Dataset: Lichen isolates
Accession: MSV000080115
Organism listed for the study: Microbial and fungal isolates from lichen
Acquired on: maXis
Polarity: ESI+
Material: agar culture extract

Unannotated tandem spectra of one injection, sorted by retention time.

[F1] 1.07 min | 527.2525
141.0657|11.2 200.0413|20.0 203.0502|17.0 204.0767|17.0 247.0432|12.0 272.0674|12.5 276.1134|12.7 293.0695|11.4 347.0956|22.6 348.0956|14.8 352.0480|11.6 353.0915|14.0 354.0887|23.7 360.8211|11.2 362.0984|11.8 362.1455|11.4 363.1005|11.2 365.1041|100.0 366.1077|15.3 386.8758|13.3 443.1195|29.0 524.1415|13.6

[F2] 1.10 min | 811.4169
111.0525|12.5 127.0382|15.5 138.0169|10.7 145.0495|61.6 152.0597|21.8 153.0632|12.4 163.0323|12.5 163.0592|34.9 190.9019|9.8 231.0970|10.0 253.0661|12.2 277.0804|10.7 289.0947|13.8 305.0831|10.7 325.1129|100.0 326.1138|28.1 344.0845|10.0 452.1294|10.9 487.1656|16.4 488.1624|13.6 489.1577|10.5 649.2205|17.9

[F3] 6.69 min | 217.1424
77.8740|90.9 142.0037|96.4 147.0590|85.5 152.0678|65.4 154.9874|74.5 155.1088|74.5 156.0472|81.8 158.0524|100.0 160.8516|85.5 171.1092|83.6 181.9787|87.3 184.0599|81.8 190.1192|90.9 194.9461|74.5 196.0285|100.0 197.1251|81.8 198.0007|67.3 199.9968|85.5 202.0085|78.2 215.0895|65.4

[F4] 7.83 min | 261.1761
74.9015|66.1 118.0121|69.5 134.1101|100.0 138.0497|64.4 147.0807|76.3 148.9305|100.0 151.1097|67.8 162.0100|62.7 166.8278|66.1 179.1333|59.3 193.0031|72.9 197.0502|89.8 199.1533|61.0 200.1009|88.1 203.0423|69.5 221.0938|88.1 224.9426|69.5 228.9420|78.0 231.9147|84.7 241.1888|64.4 241.7702|93.2 259.1199|61.0

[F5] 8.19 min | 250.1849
50.0230|62.2 117.0930|47.3 136.1182|54.0 150.8482|58.1 154.0845|59.5 156.0523|79.7 158.8316|60.8 159.0147|50.0 164.9670|70.3 167.9429|50.0 170.0099|64.9 177.0513|100.0 189.0534|50.0 194.7685|77.0 197.9840|71.6 206.0596|86.5 209.0500|59.5 212.0185|64.9 233.1440|59.5 234.1113|48.6 244.1000|50.0 248.1934|62.2

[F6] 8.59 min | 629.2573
204.0879|24.8 211.0349|25.5 223.0371|24.8 232.0398|34.8 267.0761|37.3 295.0535|27.9 299.2359|25.5 304.0612|38.5 318.0476|38.5 354.0662|36.0 363.0798|34.8 377.1150|27.9 390.0694|33.5 426.0915|100.0 427.0810|79.5 485.3972|25.5 509.0757|26.1 557.1213|37.3 578.9364|27.9 620.1416|29.8 621.6588|26.7 624.6396|31.1

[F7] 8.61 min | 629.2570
191.0404|15.7 195.9931|15.4 223.0360|14.4 223.2097|15.7 243.0541|15.7 245.0750|13.8 304.0649|19.1 346.1714|14.4 354.0662|15.7 358.4157|14.4 390.0831|13.8 405.0785|14.7 426.0946|100.0 462.8994|20.4 464.0605|16.9 498.1210|13.8 539.0745|14.4 547.1027|14.4 594.1288|16.3 622.1060|15.4 624.7844|15.4 626.6989|18.8

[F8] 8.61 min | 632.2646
145.0452|4.7 216.9683|4.6 223.0394|4.7 304.0615|5.8 305.0583|4.6 325.0927|5.1 344.0493|4.9 354.0659|4.7 375.0739|6.0 390.0831|4.9 426.0927|18.7 428.0751|5.3 431.0739|5.0 471.1009|4.8 473.8392|7.8 518.5179|4.8 561.3124|6.9 583.1105|5.5 629.1459|100.0 629.6499|38.1 630.1512|26.8 630.6559|19.2

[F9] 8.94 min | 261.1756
106.1401|71.0 118.8920|100.0 130.0736|80.7 130.1236|79.1 141.9900|77.4 169.8314|74.2 185.0799|75.8 190.1309|75.8 195.9067|71.0 199.1035|66.1 201.0346|80.7 202.0036|79.1 205.8546|72.6 224.1979|62.9 227.0437|69.3 229.9438|69.3 234.9349|64.5 242.1210|71.0 242.2170|67.8 246.0916|62.9 257.8170|77.4 257.9800|77.4

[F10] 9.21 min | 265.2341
128.9501|63.9 131.1037|62.3 137.0930|100.0 145.0031|68.9 145.9297|59.0 167.9096|62.3 171.9958|73.8 178.9474|86.9 187.0995|83.6 202.8897|67.2 206.8892|59.0 219.9418|65.6 227.8989|86.9 234.9346|75.4 242.9606|90.2 245.2335|65.6 251.9009|80.3 258.0564|65.6 259.7536|72.1 263.1366|62.3 263.1711|63.9 265.2350|68.9

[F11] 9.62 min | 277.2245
117.0696|37.9 138.9495|36.9 158.9950|38.7 163.1066|31.5 167.8968|39.7 181.9175|45.1 183.1005|36.0 191.1117|52.3 191.8635|35.2 195.9088|100.0 203.9372|36.0 213.9249|44.2 218.0805|54.1 221.9417|31.5 224.0517|33.4 229.9406|36.0 231.9434|40.6 234.9896|36.9 236.9407|92.8 237.8692|38.7 252.8719|55.9 275.0841|39.7

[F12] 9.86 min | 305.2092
98.8753|76.5 121.0303|57.4 138.9051|55.9 165.1721|61.8 188.9336|76.5 209.8745|57.4 209.9062|54.4 227.8782|72.1 227.8992|60.3 245.8907|80.9 247.0886|54.4 247.2200|51.5 263.9057|61.8 281.9127|98.5 283.9178|54.4 284.1090|100.0 286.9237|55.9 296.9375|60.3 302.9138|66.2 303.1841|51.5

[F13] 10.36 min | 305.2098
65.9008|79.7 94.8698|68.8 121.0982|68.8 133.0181|81.3 155.8365|65.6 170.9745|86.0 175.0450|79.7 221.1539|64.1 226.9058|67.2 227.8932|65.6 245.1653|96.9 245.8983|65.6 262.8584|67.2 263.8979|84.4 267.2521|70.3 275.1537|68.8 280.1544|100.0 285.1196|70.3 286.9153|68.8 290.0368|81.3 291.1156|65.6 299.8871|73.4

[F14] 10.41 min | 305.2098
112.8916|47.3 187.1409|48.3 213.0088|50.5 229.0456|51.7 244.7420|40.7 245.0659|50.5 246.0826|47.3 247.8622|41.8 248.1694|100.0 255.8432|44.0 256.0692|42.8 256.8947|39.6 257.0255|40.7 263.9010|76.9 278.2527|60.4 283.9316|45.0 284.9184|61.5 289.2514|41.8 289.3564|44.0 303.1198|39.6

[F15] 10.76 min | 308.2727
54.0756|33.0 106.9350|46.1 165.9940|39.1 177.7833|35.6 190.1362|41.7 202.9295|35.6 208.1307|32.2 210.8615|32.2 216.0047|42.6 217.0355|44.3 221.8676|44.3 239.9395|35.6 240.8250|33.0 253.7713|32.2 283.1669|69.5 285.0992|34.8 287.9255|30.4 290.1417|36.5 305.1574|57.4 306.1606|100.0

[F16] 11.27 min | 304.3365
111.0760|50.0 122.0830|100.0 176.7844|47.5 184.0335|61.2 240.2325|48.7 245.1154|60.0 263.8758|58.7 263.9031|71.3 290.0842|57.5 295.0952|52.5 302.2698|33.8

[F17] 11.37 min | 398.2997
85.9669|7.6 95.0881|6.3 109.1008|8.3 122.9053|6.5 143.1046|6.3 145.0970|6.6 149.0940|9.4 173.0800|6.6 201.1760|5.4 213.0523|5.7 216.0607|6.0 228.1219|5.9 250.9044|6.9 253.1857|6.0 257.2107|100.0 258.2176|15.9 259.1781|6.6 300.2357|6.9 324.8311|5.9 337.8466|6.0 380.2216|5.7 381.2701|6.0

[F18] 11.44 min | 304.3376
104.0692|8.9 106.0930|6.4 118.0832|9.9 122.0820|6.7 144.0607|7.3 155.1094|6.3 166.0557|6.6 166.9750|6.4 205.9717|7.8 224.2337|7.5 232.0733|6.4 256.2623|100.0 257.2596|16.9 257.2884|7.0 264.1054|8.0 267.8607|6.4 288.0338|6.5 302.2145|6.4 302.2734|6.7

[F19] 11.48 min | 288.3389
51.9801|5.8 96.9474|6.5 116.0147|6.2 118.0882|5.7 130.0939|6.4 167.9536|8.9 193.1917|5.8 205.1383|7.7 213.1042|6.1 217.9329|7.6 226.2556|6.1 227.0286|6.4 227.2595|7.2 238.0657|6.5 243.0662|5.8 244.1036|8.0 256.1037|6.5 268.0201|6.6 268.2633|100.0 269.2665|17.6 270.2657|13.7 286.2733|62.0

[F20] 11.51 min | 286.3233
268.2628|100.0 269.2661|13.4

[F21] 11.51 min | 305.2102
52.9387|58.1 73.9386|50.0 84.1004|54.6 116.0684|58.1 193.9755|43.0 225.1525|50.0 227.8842|40.7 231.1586|46.5 245.1217|56.9 245.8888|46.5 250.1072|56.9 256.2668|82.5 257.2645|44.2 257.9769|52.3 259.8919|45.3 263.8966|46.5 269.2599|46.5 280.8678|96.5 291.3296|56.9 302.2719|83.7 302.9207|50.0 303.2731|100.0

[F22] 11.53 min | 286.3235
100.0767|4.4 268.2632|100.0 269.2673|14.1 270.2714|4.0

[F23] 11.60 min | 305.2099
102.9153|49.5 116.0727|51.4 144.1157|37.1 160.1894|53.3 173.1387|53.3 186.0234|51.4 213.1306|40.0 220.1430|39.1 230.8773|38.1 237.0997|37.1 245.8943|61.9 257.0444|41.9 261.9333|34.3 262.9812|47.6 263.9037|42.8 278.2026|42.8 285.8696|58.1 287.9191|42.8 303.0802|40.0 303.1114|39.1 303.2154|36.2 303.2724|100.0

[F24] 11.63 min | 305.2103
93.0641|44.8 95.0851|38.8 96.8730|37.1 116.0705|38.8 119.1308|42.2 157.0039|59.5 178.8731|44.0 216.8745|46.6 231.1283|31.9 245.8982|56.9 252.8213|37.1 257.0092|40.5 257.2709|32.8 263.0876|34.5 269.0836|32.8 269.1913|33.6 281.9127|33.6 298.8852|34.5 302.3045|33.6 302.9142|34.5 303.2733|100.0 305.2077|42.2

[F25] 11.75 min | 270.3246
95.8960|76.1 110.0590|97.9 139.0012|87.0 158.9653|73.9 167.9356|80.5 183.1652|76.1 184.9851|89.1 193.0757|93.5 221.7462|93.5 226.2467|100.0

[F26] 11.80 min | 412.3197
173.9592|7.3 197.1315|6.7 216.0546|7.6 240.2326|7.8 252.1225|6.4 257.1209|7.8 271.2277|100.0 272.0724|6.2 272.2286|18.4 273.2347|14.4 323.8451|6.7 352.8648|6.9 357.1959|6.2 410.1975|11.2 410.3305|8.0

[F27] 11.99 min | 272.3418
108.1382|47.7 135.9444|43.2 157.0137|52.3 158.9624|100.0 173.0808|55.7 181.9900|55.7 185.9281|67.0 197.0838|43.2 209.1973|61.3 212.9386|53.4 225.2299|55.7 226.9656|46.6 234.8859|53.4 249.9276|64.8 261.1123|46.6 270.2777|64.8

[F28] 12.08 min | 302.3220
59.0725|59.5 120.0651|100.0 121.0980|50.0 122.0899|59.5 128.8732|44.1 157.0585|41.7 160.0833|52.4 190.0153|64.3 190.8749|44.1 218.8723|52.4 224.9073|45.2 227.1243|48.8 228.2144|63.1 263.9042|52.4 280.8833|60.7 285.1762|52.4 300.1555|77.4

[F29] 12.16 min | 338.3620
167.0340|68.2 240.1244|93.9 243.1376|74.3 279.8845|66.7 283.1468|62.2 322.9322|72.7 336.2079|100.0

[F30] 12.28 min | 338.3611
101.0581|59.4 159.9224|56.3 206.1516|68.8 239.1626|59.4 248.9691|57.8 264.0245|100.0 297.1397|56.3 301.2050|67.2 316.2650|60.9 321.1359|67.2 322.2353|68.8 324.8808|60.9 325.9255|57.8 336.1910|60.9 336.2786|78.1

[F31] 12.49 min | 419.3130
154.9380|71.7 215.1248|75.5 229.0718|84.9 348.1579|67.9 352.9198|84.9 367.1365|100.0 379.0413|77.3 399.4433|45.3 403.0250|77.3 416.3459|81.1 416.7399|67.9 417.1991|67.9 417.2974|92.5

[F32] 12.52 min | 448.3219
67.9653|7.9 120.9010|7.7 120.9655|12.0 145.0415|8.1 147.0039|8.6 163.8903|7.9 164.0057|60.0 175.0368|7.7 210.0933|9.3 221.2365|10.4 225.1163|9.9 282.9926|8.3 285.2393|21.5 365.8798|9.3 385.8372|8.6 398.3289|8.8 403.7651|8.4 405.1987|100.0 405.4785|8.4 406.2023|18.5 431.0484|8.3 446.3356|8.6

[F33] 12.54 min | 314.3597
44.9866|5.5 51.0089|7.9 100.0781|7.4 101.0760|5.5 119.9270|6.7 125.1257|5.0 158.9649|5.1 171.9333|5.6 175.0448|5.5 186.9825|5.9 209.9550|6.5 215.1252|5.7 219.1575|5.0 238.0227|5.6 238.8001|5.4 255.7248|6.6 260.9547|6.2 266.9850|5.9 294.9548|5.1 296.2947|100.0 297.2959|28.6 298.3051|10.7

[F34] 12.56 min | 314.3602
95.9193|5.3 100.0764|5.2 106.0805|4.5 118.0816|3.7 145.9970|4.1 161.0921|3.7 213.1418|4.4 215.9841|4.3 219.1868|4.7 240.2445|4.0 249.2452|4.5 251.9135|4.2 254.2786|4.5 271.9699|4.2 275.2094|4.2 279.2553|3.9 288.0638|4.6 296.2938|100.0 297.2980|17.8 298.1763|3.8 298.2997|10.7 298.3516|6.5

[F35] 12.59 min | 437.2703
158.9598|68.4 168.9763|73.4 223.0993|75.0 227.2684|75.0 231.0674|85.0 236.1533|68.4 270.2859|73.4 289.9178|75.0 334.0956|71.7 350.9713|78.3 357.3683|70.0 362.9771|75.0 366.7863|76.7 376.8403|90.0 377.9693|73.4 393.2056|86.7 395.0507|76.7 406.2763|91.7 420.2580|85.0 425.4472|85.0 435.2054|100.0 435.2666|73.4

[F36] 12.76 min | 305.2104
63.0532|98.3 99.0751|75.9 123.0792|67.3 149.0231|100.0 233.8284|62.1 242.8736|72.4 280.8705|67.3

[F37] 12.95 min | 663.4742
243.1524|35.8 247.0595|32.1 307.2404|30.6 315.1535|33.6 347.1112|32.8 365.1294|39.5 366.1340|32.1 391.1278|35.8 429.3467|34.3 437.1908|100.0 438.1835|32.8 441.2982|29.1 469.1400|31.3 483.7529|30.6 502.3208|35.1 562.5273|32.8 571.7266|33.6 586.1060|29.1 624.0807|31.3 660.6411|33.6 661.2551|45.5 661.5124|29.9

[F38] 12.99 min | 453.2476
135.0035|24.5 139.1133|31.1 185.8869|25.6 204.0161|24.5 216.0625|25.6 237.1017|23.3 237.1477|28.3 239.1636|36.7 282.8948|25.0 307.1426|23.9 311.2552|100.0 312.2588|29.5 329.7873|28.9 337.1575|33.9 358.3162|26.1 369.4009|26.1 380.8098|27.8 380.9224|24.5 391.9822|28.3 435.8910|25.0 436.1445|30.0 451.2268|25.0

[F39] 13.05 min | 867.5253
453.1657|100.0 454.1710|30.7 455.1664|15.2

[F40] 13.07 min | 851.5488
299.2572|11.7 437.1938|100.0 438.1974|31.9 439.1982|6.6 440.2750|11.4

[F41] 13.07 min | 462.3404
95.0849|15.5 111.1177|32.0 120.9675|15.8 124.1213|14.1 164.0081|92.9 167.1418|13.7 195.0054|15.8 243.2334|18.0 244.2308|15.5 288.9221|13.7 292.6892|17.2 299.2620|59.9 299.2974|13.7 300.1243|15.5 321.2315|13.7 323.9839|16.9 344.9792|13.7 367.2511|15.5 419.2163|100.0 420.2268|44.7 444.8624|14.4 456.3234|16.2

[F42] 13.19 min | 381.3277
105.0661|59.3 143.8119|46.5 169.9243|48.8 171.0640|46.5 173.0726|100.0 178.0245|48.8 228.1840|40.7 248.0084|44.2 248.0303|41.8 255.8707|44.2 282.0187|44.2 293.1727|51.1 307.3069|66.3 326.1438|41.8 332.9139|59.3 335.8594|40.7 347.1447|43.0 357.7215|56.9 367.3157|41.8 369.3132|41.8

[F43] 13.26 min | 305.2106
56.9984|62.0 80.8882|75.9 95.0382|57.0 135.0891|45.6 140.0634|60.8 235.2423|55.7 261.9034|50.6 263.8943|44.3 283.9571|48.1 292.0798|44.3 303.1404|100.0 303.1982|77.2 303.2731|45.6

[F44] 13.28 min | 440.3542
69.0706|4.7 95.0868|5.2 97.0982|4.5 98.9840|5.1 142.0300|4.2 155.1215|4.6 198.0601|4.2 200.8987|5.0 212.1665|4.4 216.0638|6.8 218.0626|4.4 268.2654|14.0 269.2715|13.0 299.2586|100.0 300.1906|4.7 300.2599|20.1 379.2256|9.5 421.3716|6.7 422.2645|10.2 423.2703|8.1 437.1867|7.2 438.1899|8.9

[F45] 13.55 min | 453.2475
234.9002|83.7 239.1579|92.7 295.2271|94.6 297.8935|70.9 299.1864|80.0 313.0157|72.7 326.7976|96.4 348.3540|80.0 350.2360|70.9 350.9366|100.0 372.4285|81.8 375.8082|70.9 386.2972|72.7 395.9201|85.4 396.2964|78.2 414.2603|83.7 432.4589|69.1 433.7948|69.1 444.4206|83.7 449.7902|69.1 450.2842|78.2 451.2493|96.4

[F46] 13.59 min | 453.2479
173.0698|82.8 173.1327|79.3 181.0831|75.9 186.8079|74.2 200.0953|77.6 219.1686|74.2 249.1158|75.9 254.2590|86.2 255.8609|75.9 262.1126|74.2 299.1351|88.0 300.1238|74.2 337.1867|75.9 341.1635|84.5 362.7412|75.9 368.0404|79.3 381.2915|79.3 389.1505|91.4 430.1759|96.6 430.4608|100.0 438.3001|88.0 446.5213|75.9

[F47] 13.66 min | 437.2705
121.1065|73.5 179.0695|50.6 185.0711|49.4 185.8924|60.2 239.1564|48.2 249.7759|51.8 251.0829|45.8 290.2731|66.2 297.7325|50.6 299.2557|54.2 303.1261|100.0 304.1297|56.6 315.3020|48.2 324.7219|59.0 330.8617|45.8 337.1042|47.0 338.3206|49.4 344.7422|53.0 402.0345|57.8 434.9816|63.8 435.1834|47.0 435.3083|49.4

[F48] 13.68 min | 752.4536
158.9870|7.2 279.1350|9.3 297.0895|6.6 303.1241|13.1 305.7283|10.9 320.2617|8.9 337.1031|100.0 338.1088|43.9 354.0870|7.2 437.1945|32.6 437.2550|11.7 438.1944|19.7 439.1949|4.8

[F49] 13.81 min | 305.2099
82.9271|59.1 90.9810|80.3 141.9279|57.8 147.9680|56.3 156.9810|56.3 158.9570|60.6 181.9949|69.0 189.2066|59.1 194.8629|56.3 203.9510|67.6 210.8841|76.0 217.8891|61.9 233.1470|59.1 234.9861|64.8 237.8792|64.8 258.0368|61.9 263.0320|63.4 263.8874|64.8 265.8605|61.9 269.7165|60.6 302.9164|63.4 305.2080|100.0

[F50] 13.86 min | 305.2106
162.9613|73.6 162.9867|66.1 199.0325|71.7 249.0466|75.5 264.1949|86.8 274.1334|86.8 282.1454|79.3 285.2394|66.1 286.2823|100.0 302.9167|49.1 303.1620|69.9

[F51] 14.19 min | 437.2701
113.9574|49.4 135.0825|41.8 147.0788|40.6 172.9708|42.9 187.0832|48.3 192.0013|39.5 204.0054|57.1 232.9136|50.5 292.9859|43.9 303.9708|53.8 324.0166|41.8 328.6760|53.8 339.3436|51.6 340.1396|59.3 357.3564|70.3 358.3737|60.4 383.3224|80.2 384.3415|57.1 396.2306|40.6 421.3577|100.0 422.3483|58.2 423.4302|69.2

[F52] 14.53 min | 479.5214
85.9556|26.7 107.9685|37.6 115.9632|23.6 125.1078|29.7 204.1446|29.1 225.1313|24.2 227.1634|23.6 251.1655|28.5 254.1771|23.6 265.1730|30.3 321.3265|100.0 322.3276|38.2 329.2318|30.3 332.4063|32.1 355.2722|29.7 374.9497|24.9 394.7344|27.9 415.2792|25.4 421.3546|69.1 423.3154|24.9 461.4297|87.9 462.4337|41.8

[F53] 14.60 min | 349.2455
122.8450|53.7 214.9610|50.0 249.7757|45.1 251.1805|51.2 254.2049|48.8 263.1574|42.7 281.9482|46.3 289.1482|46.3 301.0103|53.7 308.2456|46.3 309.9075|57.3 312.8645|65.8 313.9496|46.3 347.0897|72.0 347.1257|62.2 347.1834|100.0 347.2574|41.5

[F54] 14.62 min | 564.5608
102.0947|17.6 151.2002|17.9 191.8739|16.1 226.9485|16.1 270.2761|100.0 291.2334|20.1 310.0829|16.1 312.8612|17.6 321.2039|20.8 362.0100|15.8 362.8739|17.6 362.9322|32.3 396.3404|15.4 398.2484|18.3 455.9869|18.3 462.3624|17.6 505.0095|15.4 506.1327|17.9 519.2320|16.9 522.1656|15.8 523.0164|16.5 562.3972|20.4

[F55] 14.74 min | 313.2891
118.0816|64.5 145.0990|50.0 156.9762|86.8 158.9597|72.3 169.0281|51.3 171.0056|55.3 175.0341|53.9 178.1708|55.3 189.0181|100.0 190.0153|63.1 243.1684|64.5 249.1478|55.3 271.1611|57.9 274.1901|48.7 278.1024|63.1 278.2186|52.6 289.1828|50.0 295.0845|60.5 301.8923|61.8 310.1467|48.7 311.1533|50.0 311.2025|51.3

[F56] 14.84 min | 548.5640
219.1724|58.5 220.1766|12.3 230.0730|6.3 242.1049|6.8 265.9742|8.6 270.2777|100.0 271.2820|16.8 296.8956|7.1 298.3169|6.2 299.1149|7.7 303.1972|6.2 415.2382|6.3 436.6815|6.5 439.1220|9.1 475.2122|8.3 508.3477|7.2 522.6486|7.5 527.9763|9.1 535.4657|7.2 545.7567|7.5 546.4537|8.5 548.5616|6.5

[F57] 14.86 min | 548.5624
212.0505|11.2 219.1247|12.8 219.1732|67.0 220.1848|10.7 239.1474|9.1 260.8450|9.1 265.1148|9.8 270.2808|100.0 271.2817|25.1 272.2860|10.9 288.2961|10.2 289.2862|11.6 466.8199|10.7 472.2838|12.1 481.2572|10.7 497.4446|9.8 500.0714|10.9 508.1232|9.8 511.3134|11.6 536.1519|10.7 537.3784|10.2 546.4745|11.2

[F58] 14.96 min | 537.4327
127.0405|77.8 142.0583|81.5 210.9360|100.0 264.8327|85.2 279.0387|68.6 354.9377|70.4 375.2072|90.8 384.4420|96.4 425.2330|87.1 442.7112|70.4 454.9677|74.1 475.3852|75.9 512.2359|75.9 529.8615|68.6

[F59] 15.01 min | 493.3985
159.8469|88.0 200.1044|82.0 216.1013|100.0 231.0737|80.0 262.0973|78.0 288.9429|88.0 317.1928|80.0 342.2756|76.0 362.9243|88.0 381.1800|90.0 386.9288|76.0 421.2177|70.0 425.8212|74.0 454.9647|76.0 455.1855|76.0 470.1247|88.0 475.4082|92.0

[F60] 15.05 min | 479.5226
125.1033|30.3 139.1112|15.0 158.9622|16.9 184.8846|17.3 221.1268|16.9 226.1415|15.0 227.1572|16.0 236.1470|15.6 282.1560|14.3 321.3217|24.1 322.3322|16.3 352.3669|16.3 389.1472|15.0 418.2448|15.0 421.3587|39.1 422.3747|15.0 423.3912|14.7 452.7932|15.3 461.4307|100.0 462.4281|89.3 477.4287|14.7 477.8755|15.6

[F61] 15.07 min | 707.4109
47.0070|5.5 79.9691|5.9 138.9540|7.1 139.9175|7.4 187.9496|6.9 189.8534|5.3 296.2033|5.3 303.9705|6.4 331.3184|5.6 337.1435|11.4 351.7918|5.3 361.2356|8.9 363.2372|5.5 365.1366|100.0 365.8262|6.4 366.1407|41.9 367.1494|8.4 397.8322|5.3 441.2892|7.1 466.4461|5.6 559.7750|6.4 639.8862|5.3

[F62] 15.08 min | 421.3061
159.9071|16.7 233.9563|19.5 242.2041|21.9 286.1146|21.4 321.1354|22.4 321.2246|22.9 361.1895|17.1 371.9343|21.0 390.7114|22.4 419.1827|100.0 419.2467|16.7

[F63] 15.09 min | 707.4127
160.0883|5.6 192.9703|4.9 226.8844|6.9 237.1175|6.8 248.8557|6.2 270.9667|5.9 276.7202|5.2 311.1358|5.1 336.7490|5.9 365.1365|100.0 366.1364|27.6 367.1420|6.2 367.2322|5.5 420.1926|4.9 421.2201|10.3 703.4963|5.6 705.5035|5.4
